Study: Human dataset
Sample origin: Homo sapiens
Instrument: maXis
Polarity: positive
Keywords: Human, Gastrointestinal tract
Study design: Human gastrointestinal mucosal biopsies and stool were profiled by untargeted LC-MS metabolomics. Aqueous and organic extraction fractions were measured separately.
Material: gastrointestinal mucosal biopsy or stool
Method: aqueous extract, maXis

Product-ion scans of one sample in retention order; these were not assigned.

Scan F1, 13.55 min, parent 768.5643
intense (above 50% of base peak): 184.0753, 627.5428 | moderate (15-50%): 146.9830, 341.3091, 628.5459 | faint (below 15%): 119.0864, 164.0125, 185.0792, 203.1847, 267.2670, 330.2821, 342.3114, 597.4887, 598.4937, 629.5585, 721.4873, 758.5789, 759.5797

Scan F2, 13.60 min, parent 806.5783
intense (above 50% of base peak): 184.0756 | moderate (15-50%): 146.9837, 621.4990, 747.5051, 806.5778 | faint (below 15%): 185.0775, 441.2383, 599.5128, 600.5133, 601.5254, 602.5322, 622.4960, 623.5086, 624.5143, 745.4840, 746.4889, 748.5023, 804.5596

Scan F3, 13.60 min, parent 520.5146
intense (above 50% of base peak): 250.2573, 264.2724 | moderate (15-50%): 265.2720, 268.2638 | faint (below 15%): 111.1254, 122.8434, 125.0853, 222.2148, 238.2581, 252.2719, 264.2018, 266.2818, 282.2825, 301.0932, 371.7982, 389.2461, 450.7506, 481.2937

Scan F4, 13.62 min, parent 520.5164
intense (above 50% of base peak): 250.2554, 264.2721 | moderate (15-50%): 252.2724, 265.2731, 282.2802 | faint (below 15%): 46.9357, 192.0283, 211.2045, 222.0817, 238.2578, 252.3132, 253.2803, 256.2656, 262.2542, 284.2854, 393.3160, 462.0254, 517.3707

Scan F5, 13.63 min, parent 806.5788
intense (above 50% of base peak): 184.0769 | moderate (15-50%): 146.9841, 621.4934, 623.5110, 806.5774 | faint (below 15%): 185.0797, 465.2473, 599.5199, 601.5343, 602.5214, 622.4954, 624.5140, 745.4831, 746.4917, 747.5052, 748.5004, 749.5107, 804.5679

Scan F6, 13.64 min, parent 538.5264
intense (above 50% of base peak): 264.2729 | moderate (15-50%): 252.2727, 265.2756, 282.2834

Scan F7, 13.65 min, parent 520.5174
intense (above 50% of base peak): 264.2727 | moderate (15-50%): 250.2553, 265.2759, 282.2825 | faint (below 15%): 236.2377, 252.2720, 253.2820, 266.2762, 283.2856

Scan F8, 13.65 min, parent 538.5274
intense (above 50% of base peak): 264.2727 | moderate (15-50%): 265.2760, 282.2826 | faint (below 15%): 252.2722

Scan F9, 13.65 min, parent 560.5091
intense (above 50% of base peak): 560.5092 | faint (below 15%): 184.8821, 243.1344, 262.2286, 262.2608, 264.2734, 320.1390, 379.2331, 459.0950, 469.7485, 512.1981, 513.4855, 515.4558, 516.4686, 538.5167, 557.0370, 557.5860, 558.4675

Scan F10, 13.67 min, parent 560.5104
intense (above 50% of base peak): 560.5110 | faint (below 15%): 117.0918, 125.0767, 167.0677, 216.1443, 264.1604, 264.2703, 280.2715, 339.2595, 344.7921, 368.3766, 437.4519, 485.8903, 512.6213, 518.6110, 543.4039, 552.8931, 558.4727

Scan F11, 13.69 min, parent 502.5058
intense (above 50% of base peak): 264.2747 | moderate (15-50%): 437.7887 | faint (below 15%): 123.1280, 134.9826, 207.9960, 229.0678, 258.1695, 265.2756, 266.2886, 307.8120, 362.8502, 411.2444, 417.1833, 454.4052, 457.3805, 499.3943, 499.5905, 500.0576

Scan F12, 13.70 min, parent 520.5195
intense (above 50% of base peak): 264.2729 | moderate (15-50%): 265.2765, 282.2842 | faint (below 15%): 252.2727, 283.2876

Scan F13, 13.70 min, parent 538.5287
intense (above 50% of base peak): 264.2739 | moderate (15-50%): 265.2764 | faint (below 15%): 252.2730, 282.2843

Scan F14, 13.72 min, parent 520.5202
intense (above 50% of base peak): 264.2734 | moderate (15-50%): 252.2742, 265.2767 | faint (below 15%): 282.2834

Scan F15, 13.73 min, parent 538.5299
intense (above 50% of base peak): 264.2744 | moderate (15-50%): 265.2773 | faint (below 15%): 252.2738, 282.2847

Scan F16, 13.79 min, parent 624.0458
intense (above 50% of base peak): 622.0437 | faint (below 15%): 540.0173, 558.0284

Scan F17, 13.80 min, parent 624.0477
intense (above 50% of base peak): 622.0440 | faint (below 15%): 477.9995, 540.0189, 558.0280

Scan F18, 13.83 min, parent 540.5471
intense (above 50% of base peak): 264.2747 | moderate (15-50%): 265.2777, 282.2856 | faint (below 15%): 252.2738, 256.2690, 266.2875, 283.2891, 284.2995, 522.5355

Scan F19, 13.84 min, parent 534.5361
intense (above 50% of base peak): 264.2740 | moderate (15-50%): 252.2741, 282.2847

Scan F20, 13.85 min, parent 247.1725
intense (above 50% of base peak): 124.0892 | moderate (15-50%): 125.0953, 148.0904, 165.1190 | faint (below 15%): 85.9284, 114.0879, 119.9709, 124.1190, 137.9698, 150.0980, 160.9846, 161.9595, 164.0839, 166.1067, 176.1217, 203.1099, 217.1493, 230.1476

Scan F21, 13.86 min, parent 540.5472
intense (above 50% of base peak): 264.2747 | moderate (15-50%): 265.2773, 282.2858 | faint (below 15%): 252.2742, 256.2690, 266.2875, 283.2893, 284.3009, 522.5360

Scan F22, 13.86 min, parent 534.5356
intense (above 50% of base peak): 264.2740 | moderate (15-50%): 282.2859 | faint (below 15%): 252.2758, 278.2903, 279.2905

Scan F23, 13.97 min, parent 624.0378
intense (above 50% of base peak): 622.0323 | moderate (15-50%): 540.0069 | faint (below 15%): 477.9911, 558.0168

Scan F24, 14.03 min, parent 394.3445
intense (above 50% of base peak): 394.3491 | moderate (15-50%): 135.0996, 179.0355, 179.1127, 323.2585, 348.2216 | faint (below 15%): 122.0929, 134.0930, 138.0918, 158.0025, 165.0275, 167.0125, 174.9872, 206.1130, 228.0588, 317.1832, 319.3037, 349.2350

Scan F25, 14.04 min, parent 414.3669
intense (above 50% of base peak): 414.3705 | faint (below 15%): 103.8696, 116.0528, 131.8387, 164.1426, 167.9900, 172.1219, 182.1904, 231.9628, 246.1821, 301.1409, 314.0861, 345.2272, 370.3087, 371.2308, 399.3470, 412.3644, 412.4169

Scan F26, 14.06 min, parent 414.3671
intense (above 50% of base peak): 414.3694 | moderate (15-50%): 116.0500, 186.9262, 318.1210, 398.1779 | faint (below 15%): 150.0906, 172.1129, 206.1514, 257.1608, 259.1089, 298.2815, 342.2741, 349.1818, 371.2388, 396.2090, 409.8522, 411.4675, 412.3470

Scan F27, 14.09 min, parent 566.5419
intense (above 50% of base peak): 264.2648 | moderate (15-50%): 252.2640, 265.2684, 282.2749 | faint (below 15%): 236.2342, 283.2788

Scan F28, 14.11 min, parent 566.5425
intense (above 50% of base peak): 264.2635 | moderate (15-50%): 265.2661 | faint (below 15%): 236.2334, 237.2389, 252.2645, 253.2697, 282.2730, 549.5457, 564.3738

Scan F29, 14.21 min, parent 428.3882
intense (above 50% of base peak): 428.3873 | faint (below 15%): 123.1083, 140.9996, 163.1113, 165.0949, 169.1007, 197.0768, 219.0788, 233.1493, 256.1727, 263.2327, 287.1301, 321.3192, 327.2191, 362.8213, 385.1958, 395.1608, 426.2133

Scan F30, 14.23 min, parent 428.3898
intense (above 50% of base peak): 428.3897 | faint (below 15%): 137.0977, 152.9799, 158.9577, 165.0907, 171.9309, 189.0493, 193.0303, 221.0408, 265.2051, 301.2559, 319.7230, 327.2630, 378.4241, 385.1706, 413.3828, 425.2934, 426.3453

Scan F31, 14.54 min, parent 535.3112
intense (above 50% of base peak): 535.3109 | moderate (15-50%): 399.2105 | faint (below 15%): 123.0453, 137.0234, 148.9819, 287.1020, 336.8068, 341.1288, 362.9666, 403.1560, 409.1810, 419.2337, 431.2434, 463.2281, 480.2853, 532.5408, 533.3069, 533.3760

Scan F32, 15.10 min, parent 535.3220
intense (above 50% of base peak): 535.3200 | moderate (15-50%): 158.9621 | faint (below 15%): 138.1060, 162.0612, 186.8809, 241.0324, 243.0177, 282.9541, 297.2916, 326.9470, 332.1794, 355.2492, 358.9793, 367.1984, 444.9202, 486.7171, 487.3444, 533.3280

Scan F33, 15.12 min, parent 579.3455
intense (above 50% of base peak): 579.3474 | moderate (15-50%): 373.2301, 576.5297 | faint (below 15%): 139.0374, 158.9638, 184.8919, 240.1016, 247.0161, 270.3061, 273.1404, 306.9031, 343.2254, 374.2331, 427.1399, 535.1991, 576.4098, 577.3242, 577.3737

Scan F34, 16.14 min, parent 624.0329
intense (above 50% of base peak): 622.0282 | faint (below 15%): 393.9695, 455.9868, 475.9941, 477.9898, 540.0065, 558.0179, 624.0389

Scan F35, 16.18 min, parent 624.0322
intense (above 50% of base peak): 622.0286 | faint (below 15%): 393.9673, 477.9872, 540.0056, 558.0149

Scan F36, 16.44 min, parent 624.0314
intense (above 50% of base peak): 622.0294 | faint (below 15%): 477.9885, 540.0052

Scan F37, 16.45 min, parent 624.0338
intense (above 50% of base peak): 622.0286 | faint (below 15%): 477.9878, 540.0044, 558.0165

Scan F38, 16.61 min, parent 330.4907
intense (above 50% of base peak): 172.8604, 190.8714, 208.8813, 226.8943 | moderate (15-50%): 189.8815, 191.8729, 197.8899, 200.8663, 201.8844, 202.8713, 209.8843, 210.8830, 218.8662, 236.8826, 246.8633, 264.8739, 266.8723, 282.8832

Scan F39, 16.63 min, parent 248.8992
intense (above 50% of base peak): 115.9590 | moderate (15-50%): 124.0863, 133.9678, 174.8981 | faint (below 15%): 110.0636, 131.9710, 139.9390, 142.9650, 148.0813, 149.0924, 151.9824, 158.9238, 166.9873, 173.9160, 182.9753, 192.9126, 220.9001, 234.8698

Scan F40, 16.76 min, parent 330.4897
intense (above 50% of base peak): 190.8716 | moderate (15-50%): 143.8790, 172.8609, 200.8699, 201.8631, 202.8714, 208.8830, 218.8669, 226.8937, 236.8786, 246.8611, 247.8602, 264.8728, 282.8812 | faint (below 15%): 156.8689, 179.8821, 201.8824, 219.8692

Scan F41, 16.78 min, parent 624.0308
intense (above 50% of base peak): 622.0287 | faint (below 15%): 477.9873, 540.0045

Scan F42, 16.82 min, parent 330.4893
intense (above 50% of base peak): 172.8619, 190.8709, 208.8799, 226.8923 | moderate (15-50%): 128.8670, 156.8628, 189.8718, 197.8874, 200.8665, 201.8640, 202.8695, 218.8701, 238.8877, 246.8579, 254.8840, 255.8831, 265.8763, 282.8831

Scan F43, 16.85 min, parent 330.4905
intense (above 50% of base peak): 172.8634, 190.8706, 226.8922, 264.8687 | moderate (15-50%): 128.8699, 141.9565, 180.8876, 189.8735, 191.8727, 200.8662, 202.8708, 208.8818, 218.8653, 221.8817, 236.8735, 246.8599, 254.8837, 282.8801

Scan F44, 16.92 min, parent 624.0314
intense (above 50% of base peak): 622.0284 | faint (below 15%): 477.9867, 540.0038

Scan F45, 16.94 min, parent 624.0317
intense (above 50% of base peak): 622.0288 | faint (below 15%): 477.9877, 540.0041
